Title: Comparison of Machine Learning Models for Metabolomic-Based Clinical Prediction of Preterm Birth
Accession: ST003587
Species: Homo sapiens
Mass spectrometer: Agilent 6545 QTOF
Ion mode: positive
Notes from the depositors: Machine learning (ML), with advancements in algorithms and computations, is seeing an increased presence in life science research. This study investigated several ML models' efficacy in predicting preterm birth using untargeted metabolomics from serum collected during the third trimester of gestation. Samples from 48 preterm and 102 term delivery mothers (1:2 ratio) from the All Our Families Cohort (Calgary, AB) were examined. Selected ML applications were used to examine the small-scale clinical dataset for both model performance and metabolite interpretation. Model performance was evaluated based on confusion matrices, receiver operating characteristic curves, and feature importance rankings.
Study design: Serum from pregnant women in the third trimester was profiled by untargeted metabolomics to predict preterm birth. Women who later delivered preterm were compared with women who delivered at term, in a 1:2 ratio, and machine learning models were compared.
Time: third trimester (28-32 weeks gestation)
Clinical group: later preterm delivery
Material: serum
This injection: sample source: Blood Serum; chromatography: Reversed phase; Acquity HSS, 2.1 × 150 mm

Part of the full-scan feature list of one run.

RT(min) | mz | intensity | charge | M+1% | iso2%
5.16 | 112.552 | 4.8e2 | - | - | -
5.16 | 251.089 | 3.5e3 | 1 | 12 | -
5.17 | 266.003 | 7.5e2 | - | - | -
5.18 | 269.099 | 3.3e3 | 1 | 12 | -
5.18 | 256.165 | 1.1e3 | - | - | -
5.19 | 583.329 | 2.5e3 | 1 | 25 | -
5.19 | 406.215 | 1.4e3 | 2 | 33 | -
5.19 | 209.079 | 5.0e2 | - | - | -
5.19 | 150.091 | 1.1e3 | - | - | -
5.19 | 203.095 | 1.1e3 | - | - | -
5.19 | 131.085 | 1.0e3 | - | - | -
5.20 | 240.121 | 1.1e3 | - | - | -
5.20 | 405.209 | 1.4e3 | - | - | -
5.20 | 164.105 | 7.4e2 | - | - | -
5.20 | 430.300 | 5.9e2 | - | - | -
5.20 | 267.157 | 5.5e2 | - | - | -
5.21 | 222.149 | 8.3e2 | - | - | -
5.22 | 135.044 | 7.8e2 | - | - | -
5.22 | 167.106 | 6.4e2 | - | - | -
5.23 | 317.193 | 3.5e3 | - | - | -
5.23 | 123.057 | 1.0e3 | - | - | -
5.23 | 553.318 | 7.8e2 | - | - | -
5.23 | 263.125 | 5.9e2 | - | - | -
5.23 | 291.111 | 2.1e3 | - | - | -
5.23 | 217.107 | 6.6e2 | - | - | -
5.24 | 194.117 | 1.9e3 | - | - | -
5.24 | 318.196 | 5.0e2 | - | - | -
5.25 | 731.757 | 1.2e3 | 2 | 68 | -
5.25 | 135.081 | 6.2e2 | - | - | -
5.25 | 491.490 | 5.9e2 | 3 | 81 | -
5.25 | 737.233 | 5.6e2 | - | - | -
5.25 | 316.172 | 2.1e3 | - | - | -
5.25 | 725.744 | 1.9e3 | 2 | 58 | -
5.25 | 725.242 | 6.6e2 | - | - | -
5.26 | 283.115 | 2.2e3 | - | - | -
5.26 | 207.159 | 2.1e3 | - | - | -
5.26 | 299.182 | 1.3e3 | - | - | -
5.26 | 728.749 | 1.1e3 | 2 | 76 | -
5.26 | 736.733 | 8.5e2 | - | - | -
5.26 | 241.141 | 6.0e2 | - | - | -
